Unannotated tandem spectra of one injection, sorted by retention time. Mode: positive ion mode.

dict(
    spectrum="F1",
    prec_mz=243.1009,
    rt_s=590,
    mzs=np.array([115.0526, 128.0590, 131.0480, 132.0531, 143.0484, 145.0624, 147.0432, 155.0853, 159.0437, 165.0713, 168.0428, 173.0596, 175.0384, 177.0528, 185.0589, 187.0395, 189.0538, 190.0553, 197.0590, 199.0383, 200.0453, 201.0534, 203.0688, 211.0717, 213.0538, 215.0719, 231.1085, 243.1024]),
    intensities=np.array([32, 27, 267, 44, 32, 60, 50, 34, 127, 22, 30, 94, 197, 22, 44, 161, 573, 83, 38, 23, 24, 250, 39, 23, 89, 33, 24, 1000])
)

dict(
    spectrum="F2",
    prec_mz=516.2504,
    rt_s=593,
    mzs=np.array([168.0814, 181.0846, 182.0955, 194.0960, 196.1132, 229.0858, 235.1330, 247.1277, 250.1586, 252.1696, 255.0619, 259.0943, 266.1550, 267.1559, 401.7906, 427.2334, 457.2301, 477.3339, 478.3392, 492.3401, 492.8314, 493.3301, 497.2971, 513.2507, 513.2993, 513.3545, 514.2396, 516.2508]),
    intensities=np.array([9, 10, 13, 19, 15, 22, 23, 11, 40, 37, 10, 21, 43, 16, 11, 10, 12, 108, 22, 35, 27, 14, 14, 13, 13, 18, 21, 1000])
)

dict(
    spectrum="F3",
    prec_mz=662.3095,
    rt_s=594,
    mzs=np.array([121.0272, 198.9979, 212.0064, 213.0193, 217.0846, 228.1355, 229.1390, 251.0678, 255.0886, 256.0922, 259.0960, 268.0703, 345.2402, 351.1542, 403.1878, 403.2776, 419.2214, 420.2179, 424.2482, 432.1076, 457.1549, 500.1693, 501.1714, 659.2880, 659.4526, 660.2908, 660.4265, 662.3101]),
    intensities=np.array([21, 26, 75, 16, 19, 234, 27, 39, 23, 23, 17, 16, 39, 20, 16, 17, 58, 15, 37, 37, 15, 254, 87, 307, 21, 148, 32, 1000])
)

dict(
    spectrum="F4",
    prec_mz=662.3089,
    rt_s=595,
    mzs=np.array([121.0269, 184.0128, 188.0295, 212.0071, 217.0840, 228.1348, 229.1414, 246.1120, 246.1460, 251.0662, 256.0882, 259.0946, 262.1068, 265.0812, 268.0679, 345.2397, 351.2102, 403.1933, 403.2781, 424.2475, 425.2494, 432.1029, 500.1679, 501.1728, 659.2858, 660.2939, 660.4255, 662.3105]),
    intensities=np.array([66, 28, 32, 55, 76, 338, 40, 31, 38, 58, 34, 29, 69, 29, 27, 43, 38, 45, 27, 77, 28, 64, 379, 118, 185, 81, 125, 1000])
)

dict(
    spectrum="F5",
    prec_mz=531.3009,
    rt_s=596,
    mzs=np.array([181.0873, 184.1085, 196.1124, 220.1112, 234.1275, 235.1345, 245.1196, 250.1587, 251.1607, 252.1742, 345.1390, 346.1439, 350.2116, 359.1507, 361.1690, 371.1530, 374.1763, 375.1839, 387.1852, 388.1902, 389.1981, 443.2481, 444.2531, 445.2654, 475.2381, 513.2916, 515.3058, 531.3011]),
    intensities=np.array([61, 52, 112, 158, 162, 207, 50, 1000, 159, 301, 48, 53, 57, 60, 68, 57, 74, 51, 165, 55, 55, 272, 118, 148, 77, 50, 57, 303])
)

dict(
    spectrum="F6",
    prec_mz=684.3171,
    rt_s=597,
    mzs=np.array([93.0694, 107.0839, 113.0592, 115.0748, 121.0278, 150.0553, 161.1334, 163.1469, 166.0490, 167.0521, 175.0383, 187.0361, 203.0699, 204.0734, 229.0860, 233.0811, 245.0831, 246.0787, 278.1015, 279.1054, 280.1150, 427.2267, 440.2432, 441.2476, 442.2602, 443.2600, 681.4775, 684.3185]),
    intensities=np.array([32, 30, 38, 123, 215, 94, 38, 38, 376, 38, 219, 48, 719, 110, 57, 165, 57, 35, 406, 77, 47, 119, 1000, 293, 199, 64, 36, 524])
)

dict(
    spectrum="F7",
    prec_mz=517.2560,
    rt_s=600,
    mzs=np.array([194.0937, 195.1032, 196.1136, 197.1160, 208.1092, 220.1116, 222.1267, 232.1087, 234.1265, 235.1336, 236.1382, 250.1585, 251.1607, 252.1680, 259.0979, 260.1000, 266.1543, 274.0677, 400.2699, 400.7773, 401.2715, 415.1873, 419.2480, 514.2359, 515.2343, 515.3014, 515.3903, 517.2565]),
    intensities=np.array([27, 22, 50, 28, 28, 135, 21, 25, 182, 161, 24, 964, 245, 21, 53, 20, 49, 35, 173, 117, 47, 28, 22, 144, 73, 38, 171, 1000])
)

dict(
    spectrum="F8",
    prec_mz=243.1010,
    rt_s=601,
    mzs=np.array([129.0679, 131.0488, 132.0510, 133.0322, 143.0477, 147.0472, 153.0711, 155.0859, 159.0435, 169.0659, 173.0591, 175.0365, 177.0506, 184.0884, 185.0583, 187.0380, 187.0746, 189.0540, 190.0560, 191.0637, 197.0599, 200.0793, 201.0539, 210.0678, 211.0731, 212.0780, 213.0524, 243.1019]),
    intensities=np.array([45, 351, 25, 27, 40, 23, 23, 52, 114, 40, 187, 97, 34, 22, 43, 182, 29, 620, 31, 25, 47, 29, 212, 28, 57, 32, 108, 1000])
)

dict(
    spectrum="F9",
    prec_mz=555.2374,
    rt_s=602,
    mzs=np.array([112.9882, 119.0839, 131.0509, 175.0387, 189.0540, 190.0540, 203.0694, 210.0936, 215.0368, 228.1344, 243.1042, 245.0770, 253.0869, 254.0891, 257.0801, 267.0641, 313.1393, 314.1533, 327.1552, 335.1240, 338.0990, 431.1048, 438.1989, 443.1142, 499.1755, 500.1739, 553.2419, 555.2302]),
    intensities=np.array([116, 172, 118, 324, 172, 124, 176, 122, 147, 149, 244, 203, 120, 260, 760, 169, 186, 136, 242, 182, 198, 186, 192, 475, 1000, 426, 128, 143])
)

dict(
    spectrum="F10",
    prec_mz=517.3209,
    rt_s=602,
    mzs=np.array([194.0989, 218.0991, 220.1106, 221.1125, 234.1284, 235.1353, 236.1398, 250.1591, 251.1625, 252.1621, 259.0971, 266.1498, 274.0659, 340.1992, 360.1479, 400.2691, 400.7742, 402.2046, 419.2444, 443.2407, 497.2982, 498.3509, 499.3255, 515.3189, 515.3954]),
    intensities=np.array([34, 35, 95, 30, 110, 152, 32, 1000, 134, 51, 25, 52, 32, 22, 23, 50, 25, 23, 24, 24, 27, 26, 56, 42, 56])
)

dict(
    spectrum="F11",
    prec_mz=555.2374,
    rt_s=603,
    mzs=np.array([133.1007, 134.0607, 167.0717, 181.1266, 183.1166, 189.0532, 203.0351, 203.0706, 215.0365, 229.0866, 237.1091, 243.0023, 253.0827, 257.0765, 258.0870, 264.9982, 275.0760, 286.0792, 309.1525, 313.1487, 323.1624, 325.1433, 327.1652, 338.1001, 391.2368, 438.7148, 499.1686, 553.3474]),
    intensities=np.array([353, 417, 388, 403, 345, 741, 388, 396, 381, 432, 489, 432, 1000, 432, 338, 360, 417, 360, 367, 906, 453, 331, 496, 432, 353, 518, 568, 425])
)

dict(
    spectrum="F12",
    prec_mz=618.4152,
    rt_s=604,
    mzs=np.array([168.0797, 180.0795, 181.0858, 182.0914, 183.0780, 184.1118, 196.1123, 197.1156, 217.0831, 217.1235, 219.1037, 226.1230, 233.1193, 235.1390, 236.1440, 237.1452, 238.1593, 239.1644, 248.1436, 250.1593, 257.0833, 266.1521, 267.1517, 313.1389, 326.1365, 365.2361, 375.2474, 618.4106]),
    intensities=np.array([115, 133, 252, 89, 75, 140, 503, 66, 57, 84, 63, 155, 181, 71, 160, 59, 356, 68, 151, 99, 136, 1000, 122, 117, 71, 62, 114, 64])
)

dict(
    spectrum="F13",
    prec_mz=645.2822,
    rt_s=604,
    mzs=np.array([121.0292, 133.0990, 161.1311, 249.1001, 255.0616, 257.0817, 262.1083, 265.0842, 266.0844, 266.1596, 267.0897, 296.2358, 310.1062, 338.1013, 366.1031, 403.2818, 404.2912, 420.1440, 493.2795, 577.2076, 578.2162, 625.4694, 631.4774, 642.3812, 643.3421, 643.4158, 643.4588, 645.2797]),
    intensities=np.array([49, 39, 46, 38, 35, 44, 63, 686, 138, 57, 49, 34, 124, 114, 49, 319, 85, 36, 38, 34, 44, 37, 37, 43, 60, 76, 54, 1000])
)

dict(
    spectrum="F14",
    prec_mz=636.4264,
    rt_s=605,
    mzs=np.array([115.0777, 167.0758, 168.0793, 180.0794, 181.0877, 182.0896, 183.1015, 184.1131, 196.1112, 197.1167, 203.0718, 210.1284, 212.1048, 217.1212, 224.1042, 226.1234, 232.0992, 233.1177, 236.1434, 238.1592, 249.1441, 256.0568, 266.1538, 267.1559, 284.1649, 285.1676, 394.2402, 636.4248]),
    intensities=np.array([36, 42, 98, 107, 510, 102, 45, 62, 558, 117, 86, 82, 38, 44, 134, 55, 42, 79, 71, 174, 34, 35, 1000, 196, 391, 90, 58, 60])
)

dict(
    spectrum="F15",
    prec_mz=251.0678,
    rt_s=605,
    mzs=np.array([105.0298, 110.9725, 123.1185, 126.0558, 145.1087, 149.0860, 157.1078, 162.1001, 164.1442, 180.0813, 181.0849, 193.0805, 194.0964, 195.0641, 195.1058, 196.1128, 206.1032, 210.0676, 211.0607, 211.1369, 219.1355, 220.1128, 228.1395, 234.1215, 235.1352, 236.1402, 249.1114, 251.0659]),
    intensities=np.array([124, 142, 115, 142, 165, 124, 128, 179, 96, 110, 220, 151, 335, 454, 303, 312, 156, 202, 115, 188, 151, 427, 193, 101, 243, 92, 124, 1000])
)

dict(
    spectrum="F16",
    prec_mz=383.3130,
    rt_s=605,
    mzs=np.array([81.0308, 95.0876, 131.0550, 135.0794, 173.1342, 181.0252, 187.0367, 187.0754, 203.0326, 207.0665, 211.0732, 215.0311, 215.0720, 229.0884, 241.0848, 245.0840, 257.0793, 271.0955, 272.0973, 299.2347, 313.1437, 314.1425, 315.1584, 336.2695, 381.1544, 381.2022, 381.2934, 383.3139]),
    intensities=np.array([30, 31, 19, 20, 31, 19, 21, 19, 24, 43, 21, 20, 44, 26, 29, 41, 67, 62, 50, 21, 428, 64, 20, 24, 19, 24, 62, 1000])
)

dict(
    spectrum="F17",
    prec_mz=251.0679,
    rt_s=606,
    mzs=np.array([76.9514, 130.0632, 137.9686, 142.0508, 157.0812, 168.0819, 179.0721, 180.0810, 181.0248, 181.0886, 182.0926, 185.1198, 186.0680, 194.0948, 195.1096, 196.0648, 196.1106, 197.1173, 205.0878, 205.2275, 208.1136, 219.1345, 229.1460, 233.1165, 234.1306, 235.0978, 235.1389, 251.0686]),
    intensities=np.array([86, 73, 121, 71, 66, 88, 91, 82, 75, 190, 73, 68, 68, 146, 104, 113, 174, 71, 79, 86, 71, 77, 104, 71, 188, 88, 152, 1000])
)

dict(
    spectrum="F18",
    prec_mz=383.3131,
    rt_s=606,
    mzs=np.array([95.0833, 121.0627, 123.0389, 125.0547, 127.0404, 131.0477, 207.0643, 215.0388, 215.1129, 229.0878, 243.1028, 247.0994, 257.0805, 259.1025, 263.1268, 271.0991, 313.1447, 314.1443, 321.2265, 340.1927, 341.1786, 342.2348, 345.2452, 358.1945, 359.2013, 381.2090, 381.2998, 383.3140]),
    intensities=np.array([43, 37, 48, 68, 36, 39, 207, 41, 34, 60, 39, 32, 260, 36, 131, 114, 804, 184, 31, 33, 97, 32, 41, 30, 39, 87, 109, 1000])
)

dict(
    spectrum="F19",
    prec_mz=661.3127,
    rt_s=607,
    mzs=np.array([196.1132, 212.0089, 228.1356, 229.0854, 254.0792, 265.0845, 266.0863, 308.0900, 322.1047, 324.1228, 338.1048, 340.1166, 351.1552, 352.1592, 375.2494, 403.2806, 417.2017, 419.2188, 420.2221, 421.2241, 498.1504, 499.1525, 658.4138, 658.4630, 659.2928, 659.4119, 661.3126]),
    intensities=np.array([18, 17, 44, 14, 19, 71, 24, 23, 15, 18, 20, 32, 312, 87, 18, 22, 32, 680, 173, 22, 78, 22, 38, 18, 45, 17, 1000])
)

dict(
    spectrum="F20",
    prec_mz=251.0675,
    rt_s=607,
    mzs=np.array([129.0009, 139.9860, 145.0848, 168.0821, 178.0642, 181.0866, 182.0948, 184.1127, 189.0665, 193.0827, 195.0643, 195.1064, 196.1108, 197.0842, 197.1137, 204.0808, 207.1044, 216.8575, 218.0896, 220.1204, 234.1281, 235.1341, 249.1048, 251.0690]),
    intensities=np.array([180, 143, 190, 169, 127, 693, 127, 101, 159, 180, 116, 434, 386, 153, 222, 138, 116, 148, 159, 413, 206, 481, 196, 1000])
)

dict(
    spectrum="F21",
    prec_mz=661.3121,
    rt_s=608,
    mzs=np.array([157.1021, 181.0863, 196.1108, 198.9976, 228.1360, 243.1033, 259.0964, 265.0823, 307.1543, 308.0861, 340.1136, 351.1573, 351.2523, 352.1648, 375.2516, 403.2816, 407.2410, 417.2097, 419.2191, 420.2221, 421.2239, 467.3663, 498.1495, 499.1544, 658.4082, 659.3058, 659.4120, 661.3114]),
    intensities=np.array([22, 59, 56, 31, 106, 33, 40, 91, 23, 35, 36, 330, 22, 23, 87, 27, 30, 24, 638, 194, 26, 22, 179, 49, 123, 51, 93, 1000])
)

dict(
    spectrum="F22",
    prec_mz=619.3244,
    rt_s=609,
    mzs=np.array([123.0442, 177.1629, 196.1107, 203.0688, 229.0798, 236.1181, 236.1461, 250.1552, 265.0829, 265.2505, 266.1560, 267.0595, 269.0774, 283.0956, 283.2799, 285.0732, 325.1491, 354.1295, 357.1986, 375.2493, 376.2540, 377.2465, 567.2400, 616.3445, 617.3310, 617.3760, 617.4349, 619.3236]),
    intensities=np.array([33, 24, 64, 32, 22, 20, 41, 29, 29, 20, 87, 53, 22, 22, 28, 23, 29, 33, 33, 396, 118, 20, 20, 28, 22, 38, 83, 1000])
)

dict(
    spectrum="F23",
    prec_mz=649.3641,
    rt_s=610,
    mzs=np.array([105.0326, 254.1175, 255.1211, 396.2534, 649.3664]),
    intensities=np.array([218, 1000, 159, 46, 41])
)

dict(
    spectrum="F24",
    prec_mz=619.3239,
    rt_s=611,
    mzs=np.array([121.0279, 133.0988, 159.1134, 161.1327, 168.0793, 181.0883, 203.0731, 207.1395, 217.1135, 227.0278, 236.1427, 238.1631, 250.1598, 266.1545, 267.0630, 268.0622, 285.0742, 290.1290, 291.1990, 375.2508, 376.2556, 377.2595, 390.2010, 454.2199, 577.3327, 616.4357, 617.4334, 619.3240]),
    intensities=np.array([7, 17, 8, 15, 8, 15, 10, 7, 7, 9, 11, 15, 7, 38, 46, 15, 17, 8, 10, 267, 83, 8, 8, 8, 8, 9, 16, 1000])
)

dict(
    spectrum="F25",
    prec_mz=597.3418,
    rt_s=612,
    mzs=np.array([81.0701, 121.0259, 166.0493, 175.0392, 187.0379, 203.0697, 204.0723, 205.0772, 217.0839, 227.0705, 229.0843, 245.0816, 246.0818, 328.1938, 353.1098, 396.2529, 397.2551, 594.2753, 595.3071, 595.3667]),
    intensities=np.array([21, 31, 25, 278, 98, 1000, 95, 30, 22, 26, 35, 367, 59, 23, 23, 83, 37, 59, 28, 26])
)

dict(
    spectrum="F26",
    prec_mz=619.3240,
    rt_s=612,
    mzs=np.array([161.1343, 175.0739, 179.1062, 189.0465, 196.1084, 203.0709, 213.1263, 219.1401, 232.1037, 249.1475, 253.0835, 257.0757, 265.0841, 266.1545, 267.0633, 275.1692, 281.0743, 296.0511, 299.0833, 325.1588, 326.1386, 331.2614, 375.2495, 376.2558, 443.1085, 499.1805, 617.4478, 619.3258]),
    intensities=np.array([55, 41, 40, 45, 65, 41, 38, 53, 40, 43, 42, 97, 50, 95, 150, 56, 58, 48, 60, 60, 40, 50, 384, 90, 58, 58, 39, 1000])
)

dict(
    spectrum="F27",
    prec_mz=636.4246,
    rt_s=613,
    mzs=np.array([119.0839, 121.0273, 150.0517, 161.1333, 166.0468, 175.0394, 180.0825, 181.0873, 196.1108, 197.1143, 203.0704, 210.1286, 224.1096, 233.1118, 234.1177, 248.1420, 255.0979, 266.1530, 267.1552, 284.0532, 284.1631, 285.1667, 352.2261, 396.2521, 470.2889, 559.2675, 633.4720, 634.4805]),
    intensities=np.array([110, 149, 99, 597, 493, 143, 153, 692, 987, 224, 680, 122, 84, 100, 87, 201, 89, 1000, 185, 106, 301, 152, 86, 124, 123, 98, 95, 98])
)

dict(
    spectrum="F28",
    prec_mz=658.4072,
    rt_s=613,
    mzs=np.array([121.0243, 180.0799, 181.0870, 188.0282, 196.1105, 203.0706, 212.0038, 213.0167, 217.1187, 228.1322, 237.1179, 272.0603, 278.0783, 296.1518, 297.1347, 306.1450, 375.2545, 376.2609, 403.1978, 427.2257, 432.1026, 500.1682, 501.1563, 501.1841, 655.3184, 656.3316, 656.4248, 658.4109]),
    intensities=np.array([192, 143, 301, 132, 316, 102, 141, 178, 157, 95, 91, 136, 113, 93, 99, 563, 287, 157, 110, 181, 141, 586, 98, 110, 132, 98, 109, 1000])
)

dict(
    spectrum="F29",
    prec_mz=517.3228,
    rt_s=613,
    mzs=np.array([180.0750, 194.0923, 206.0985, 208.1134, 218.0950, 220.1125, 221.1139, 234.1273, 235.1346, 236.1408, 250.1593, 251.1622, 259.0988, 441.3496, 499.3114, 515.3062]),
    intensities=np.array([20, 26, 34, 25, 28, 119, 20, 171, 207, 32, 1000, 234, 40, 28, 29, 21])
)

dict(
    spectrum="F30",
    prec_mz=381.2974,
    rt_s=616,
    mzs=np.array([121.0274, 215.0330, 257.0795, 271.0955, 311.1627, 313.1415, 314.1458, 325.1425, 326.1490, 379.1736, 381.2982]),
    intensities=np.array([35, 9, 33, 18, 7, 213, 25, 9, 5, 5, 1000])
)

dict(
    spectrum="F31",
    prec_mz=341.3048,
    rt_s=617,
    mzs=np.array([83.0842, 85.1009, 95.0863, 116.0732, 119.0875, 133.1059, 135.0786, 137.1388, 146.0995, 197.0883, 203.1739, 209.0786, 219.1732, 229.0839, 249.1085, 265.1135, 267.2626, 282.0188, 293.0309, 302.1525, 310.0645, 311.1600, 320.1656, 322.8149, 327.1983, 339.1681, 339.2445, 341.3059]),
    intensities=np.array([53, 108, 86, 102, 53, 68, 71, 50, 65, 74, 56, 98, 83, 117, 50, 50, 74, 53, 55, 58, 50, 88, 59, 52, 49, 91, 50, 1000])
)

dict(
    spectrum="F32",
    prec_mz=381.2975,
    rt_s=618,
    mzs=np.array([121.0268, 122.0299, 123.0402, 157.9878, 173.0540, 187.0728, 201.0573, 201.0839, 203.0335, 217.0477, 229.0480, 229.0851, 245.0416, 257.0801, 258.0869, 259.1041, 268.0743, 271.0978, 311.1644, 313.1436, 314.1405, 314.1826, 325.1388, 326.1524, 379.1697, 379.1985, 379.3112, 381.2990]),
    intensities=np.array([938, 86, 55, 37, 53, 64, 57, 50, 46, 67, 54, 144, 37, 356, 79, 45, 46, 204, 154, 1000, 108, 40, 92, 46, 42, 70, 43, 573])
)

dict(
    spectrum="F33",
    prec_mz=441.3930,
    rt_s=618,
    mzs=np.array([83.0797, 97.0624, 107.0860, 111.0787, 123.1146, 129.0874, 147.1120, 153.1266, 161.1345, 163.1484, 165.0898, 168.9819, 171.1134, 175.1151, 183.0375, 184.8926, 205.1927, 208.1007, 237.1029, 281.2694, 283.2621, 291.0955, 327.0595, 423.3527, 423.3842, 424.3580, 439.2319, 441.3954]),
    intensities=np.array([45, 68, 63, 59, 80, 43, 77, 42, 40, 41, 58, 43, 41, 50, 44, 45, 40, 42, 42, 41, 81, 42, 46, 82, 90, 60, 69, 1000])
)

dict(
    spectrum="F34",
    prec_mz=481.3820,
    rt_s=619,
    mzs=np.array([123.0406, 127.0128, 131.0460, 163.1492, 189.0570, 201.1314, 212.0654, 215.1773, 229.0870, 251.0645, 252.0727, 253.0796, 269.0860, 277.1069, 283.1375, 292.1015, 322.6837, 338.1019, 353.3062, 372.7255, 390.8497, 437.2167, 463.3548, 464.3570, 478.3385, 478.8030, 479.3463, 481.3802]),
    intensities=np.array([7, 7, 8, 9, 7, 9, 8, 10, 16, 137, 36, 10, 17, 9, 8, 9, 9, 9, 9, 7, 9, 12, 11, 19, 22, 8, 89, 1000])
)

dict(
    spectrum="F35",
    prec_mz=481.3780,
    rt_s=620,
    mzs=np.array([81.0318, 123.0404, 125.0949, 137.0594, 159.1146, 179.0714, 183.0414, 189.0535, 213.0541, 219.2076, 227.1947, 228.0909, 229.0793, 236.1412, 239.0943, 243.0979, 250.1954, 251.0686, 252.0750, 269.0718, 294.2950, 353.2945, 358.2816, 379.2153, 398.7819, 462.3708, 479.3597, 479.6897]),
    intensities=np.array([104, 104, 104, 102, 107, 104, 115, 195, 120, 128, 102, 110, 112, 126, 118, 128, 120, 1000, 265, 174, 102, 110, 112, 123, 142, 110, 393, 134])
)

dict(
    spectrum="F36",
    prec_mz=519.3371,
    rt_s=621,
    mzs=np.array([167.0748, 168.0796, 180.0793, 181.0878, 182.0948, 184.1107, 195.1040, 196.1125, 197.1189, 208.1119, 223.1344, 237.1497, 250.1224, 250.1555, 252.1754, 253.1774, 254.1837, 259.0959, 260.1009, 265.0827, 266.0969, 266.1546, 445.2625, 517.3400, 519.3374]),
    intensities=np.array([42, 60, 31, 125, 54, 40, 50, 271, 31, 30, 27, 25, 23, 30, 1000, 178, 21, 41, 21, 44, 34, 57, 21, 48, 48])
)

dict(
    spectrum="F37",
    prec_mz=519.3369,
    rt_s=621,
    mzs=np.array([168.0820, 180.0784, 181.0877, 183.1017, 184.1122, 194.0955, 196.1108, 197.0796, 197.1159, 222.0860, 229.0842, 234.1290, 236.1452, 243.1030, 244.0568, 250.1581, 251.1534, 252.1746, 253.1783, 254.1870, 259.0956, 265.0919, 266.1537, 365.1602, 419.2525, 499.3057, 517.3365, 519.3344]),
    intensities=np.array([23, 44, 121, 38, 40, 32, 173, 39, 35, 37, 23, 28, 27, 25, 23, 34, 29, 1000, 228, 26, 70, 24, 93, 33, 26, 38, 65, 32])
)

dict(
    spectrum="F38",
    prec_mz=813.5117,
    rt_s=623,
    mzs=np.array([121.0979, 135.1166, 159.1169, 181.0928, 182.0941, 187.0723, 201.0598, 217.0286, 250.1599, 266.1527, 300.1325, 347.2614, 373.2315, 459.2092, 489.2976, 490.3089, 519.2955, 520.2970, 533.3051, 535.2940, 536.2947, 651.4704, 685.4719, 796.4629, 809.4855, 810.4171, 811.4940, 813.5137]),
    intensities=np.array([46, 30, 39, 63, 27, 38, 28, 27, 253, 46, 27, 60, 29, 27, 94, 40, 126, 48, 31, 140, 74, 38, 29, 35, 28, 28, 50, 1000])
)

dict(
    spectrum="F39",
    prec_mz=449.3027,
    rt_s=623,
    mzs=np.array([83.0875, 98.9824, 119.0898, 127.0166, 146.0587, 149.1294, 155.0084, 162.0593, 162.1317, 175.0339, 183.0408, 185.0481, 193.0811, 195.1013, 213.1162, 227.1380, 229.0811, 257.1485, 283.1080, 308.0499, 311.1599, 339.1036, 341.2018, 393.2173, 405.1231, 446.6820, 447.3451, 449.3087]),
    intensities=np.array([97, 129, 122, 157, 81, 104, 359, 92, 83, 207, 1000, 94, 83, 101, 117, 97, 138, 81, 104, 97, 99, 113, 92, 88, 81, 101, 150, 131])
)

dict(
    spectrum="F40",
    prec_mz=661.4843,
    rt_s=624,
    mzs=np.array([81.0704, 107.0465, 131.0514, 193.0853, 197.1156, 203.1743, 217.1144, 228.1294, 229.0815, 266.0849, 266.1503, 267.0636, 267.1624, 284.1153, 343.2281, 371.2151, 381.2086, 403.1931, 403.2818, 424.2594, 645.3460, 646.3435, 658.4227, 658.7829, 659.3456, 659.4125, 659.4554, 661.4850]),
    intensities=np.array([15, 12, 12, 12, 13, 17, 13, 14, 20, 13, 22, 12, 16, 12, 14, 20, 23, 18, 12, 12, 13, 12, 24, 12, 17, 44, 54, 1000])
)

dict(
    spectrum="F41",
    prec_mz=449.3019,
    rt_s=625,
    mzs=np.array([97.0675, 99.0816, 109.1006, 135.1148, 136.1257, 153.0487, 155.0100, 155.0743, 163.1497, 175.1110, 177.0460, 177.1173, 183.0397, 187.0925, 192.1075, 202.9393, 203.0843, 204.1832, 219.1377, 228.0690, 229.0826, 235.0836, 250.1606, 270.1262, 323.1615, 429.1176, 447.3239, 447.3799]),
    intensities=np.array([115, 118, 197, 130, 172, 96, 273, 107, 107, 113, 124, 121, 1000, 90, 99, 104, 90, 93, 90, 115, 124, 93, 101, 96, 163, 107, 192, 135])
)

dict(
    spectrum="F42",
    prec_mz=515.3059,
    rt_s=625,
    mzs=np.array([120.0427, 151.1095, 156.0808, 181.0893, 194.0953, 195.1096, 197.0852, 205.0876, 208.1120, 219.0998, 219.1509, 220.1132, 233.1067, 234.1288, 235.1370, 236.1398, 250.1582, 251.1622, 259.0964, 259.1548, 260.0970, 266.1588, 311.1508, 321.1388, 359.1517, 373.2073, 512.5082, 515.3130]),
    intensities=np.array([172, 58, 81, 69, 167, 82, 65, 117, 93, 84, 60, 171, 76, 383, 335, 106, 1000, 524, 141, 78, 116, 76, 58, 68, 70, 66, 103, 219])
)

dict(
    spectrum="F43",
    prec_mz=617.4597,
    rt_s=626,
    mzs=np.array([95.0847, 121.0275, 159.1174, 175.0376, 189.0531, 191.0375, 203.0732, 209.0669, 229.0804, 233.0714, 239.2432, 245.0808, 267.0641, 268.0636, 272.0563, 311.2565, 345.2348, 365.2342, 377.2630, 378.3056, 440.2461, 457.0907, 460.1695, 586.4268, 614.4439, 615.3815, 615.4406, 617.4596]),
    intensities=np.array([13, 24, 14, 13, 16, 14, 14, 13, 14, 12, 12, 15, 20, 15, 18, 22, 16, 19, 44, 13, 19, 12, 12, 14, 16, 22, 18, 1000])
)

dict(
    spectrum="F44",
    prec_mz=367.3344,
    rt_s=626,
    mzs=np.array([81.0788, 82.0714, 93.0596, 95.0849, 106.0714, 107.0845, 117.0686, 128.0598, 131.0863, 135.1155, 143.0857, 145.1013, 147.1069, 149.1325, 159.0933, 159.1168, 174.9884, 181.1021, 203.0686, 205.1967, 227.1790, 228.1809, 241.2009, 245.0957, 255.2102, 257.2343, 365.1671, 367.3354]),
    intensities=np.array([80, 89, 80, 95, 74, 78, 72, 202, 165, 97, 82, 208, 128, 126, 85, 78, 89, 93, 146, 93, 136, 82, 85, 109, 99, 78, 95, 1000])
)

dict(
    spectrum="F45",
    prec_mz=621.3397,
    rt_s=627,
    mzs=np.array([161.1267, 163.1107, 190.1535, 196.1236, 197.0999, 203.1138, 213.0557, 215.0374, 217.1193, 227.9291, 244.0492, 245.0791, 245.1920, 249.1442, 265.0838, 267.0634, 268.0650, 308.1427, 313.1398, 377.2666, 378.2686, 555.2344, 555.2697, 617.4667, 618.4610, 619.3243, 619.4613, 621.3422]),
    intensities=np.array([40, 43, 40, 42, 57, 41, 54, 53, 138, 50, 37, 117, 52, 55, 68, 118, 81, 43, 57, 111, 62, 58, 46, 357, 1000, 628, 282, 801])
)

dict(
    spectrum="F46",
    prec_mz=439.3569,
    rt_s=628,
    mzs=np.array([121.1009, 136.1208, 147.1136, 149.1302, 159.0218, 161.1300, 163.1438, 166.0495, 189.1623, 190.1619, 191.1772, 203.0722, 203.1747, 204.1827, 218.2001, 241.1958, 249.1900, 259.0912, 261.1836, 273.1215, 279.1925, 285.0820, 297.2533, 351.2136, 368.8000, 437.1977, 437.2333, 437.3472]),
    intensities=np.array([259, 179, 375, 232, 201, 201, 263, 219, 201, 205, 1000, 205, 660, 460, 277, 312, 527, 223, 245, 174, 179, 214, 183, 187, 183, 393, 589, 232])
)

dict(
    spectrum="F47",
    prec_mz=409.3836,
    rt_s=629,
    mzs=np.array([81.0682, 93.0709, 109.1004, 121.0998, 123.0428, 134.1017, 135.1135, 137.1330, 149.1347, 163.1500, 177.0422, 177.1623, 187.1435, 191.1772, 203.1716, 205.1952, 217.1952, 219.2126, 229.0951, 232.2168, 252.1682, 257.2291, 259.2411, 271.2411, 317.0992, 407.2011, 407.3689, 409.3842]),
    intensities=np.array([157, 96, 93, 171, 121, 102, 154, 191, 161, 154, 205, 175, 109, 257, 112, 252, 96, 127, 111, 95, 127, 148, 218, 118, 86, 91, 171, 1000])
)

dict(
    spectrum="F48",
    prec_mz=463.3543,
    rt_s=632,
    mzs=np.array([85.1011, 95.0838, 99.0822, 107.0463, 125.1313, 133.0897, 148.9959, 159.0312, 183.0385, 202.1156, 219.0981, 219.1949, 225.0370, 231.0658, 243.0820, 281.0518, 313.3445, 317.2016, 318.7982, 324.0862, 336.1798, 341.3084, 360.3005, 379.2921, 396.3089, 443.3741, 461.3489, 463.3548]),
    intensities=np.array([11, 12, 13, 21, 20, 10, 11, 14, 21, 13, 11, 11, 11, 11, 11, 11, 12, 12, 12, 12, 11, 14, 11, 13, 13, 15, 23, 1000])
)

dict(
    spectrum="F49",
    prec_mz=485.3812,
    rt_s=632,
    mzs=np.array([107.0825, 115.0445, 173.0601, 175.0444, 178.0440, 188.1627, 196.1040, 197.0649, 201.0552, 213.0549, 222.0677, 223.0900, 229.0861, 231.0886, 235.1084, 245.0554, 245.1212, 259.0946, 283.1364, 292.1005, 293.1299, 385.7429, 401.0939, 482.3878, 483.2504, 483.3170, 483.4096, 485.3818]),
    intensities=np.array([18, 13, 34, 21, 19, 15, 13, 21, 35, 25, 14, 13, 16, 14, 18, 15, 15, 109, 23, 15, 14, 16, 18, 21, 23, 22, 46, 1000])
)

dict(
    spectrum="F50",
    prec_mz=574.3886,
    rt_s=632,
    mzs=np.array([81.0314, 105.0685, 121.0277, 125.0571, 161.1307, 166.0479, 167.0519, 175.0369, 217.1195, 229.0800, 235.1200, 243.1744, 250.1062, 250.1587, 289.1750, 345.2427, 346.2441, 349.1440, 396.2524, 397.2525, 401.1691, 412.2490, 446.2077, 463.2183, 561.2863, 571.2990, 572.3737, 574.3923]),
    intensities=np.array([163, 73, 210, 233, 115, 460, 87, 79, 309, 104, 90, 295, 98, 103, 98, 1000, 96, 293, 699, 116, 104, 91, 74, 81, 156, 74, 176, 315])
)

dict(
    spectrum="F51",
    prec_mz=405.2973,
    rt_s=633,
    mzs=np.array([81.0682, 107.0865, 121.0983, 124.1124, 133.0971, 167.0084, 175.0359, 177.1261, 189.0599, 229.0842, 243.1005, 253.1763, 269.1194, 273.0458, 277.1388, 278.1117, 284.7919, 313.0793, 334.1243, 335.1263, 336.1268, 338.9030, 364.1865, 375.0495, 379.2153, 403.1870, 403.3218, 405.2974]),
    intensities=np.array([30, 25, 59, 29, 26, 25, 29, 31, 29, 42, 37, 40, 41, 25, 28, 33, 44, 26, 54, 218, 74, 26, 33, 29, 35, 225, 148, 1000])
)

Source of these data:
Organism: Citrus sinensis
MS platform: maXis 4G
Preparation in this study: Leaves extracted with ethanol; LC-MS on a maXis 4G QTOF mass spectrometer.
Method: maXis 4G LC-MS
Material: leaf
Extract: ethanol
Title: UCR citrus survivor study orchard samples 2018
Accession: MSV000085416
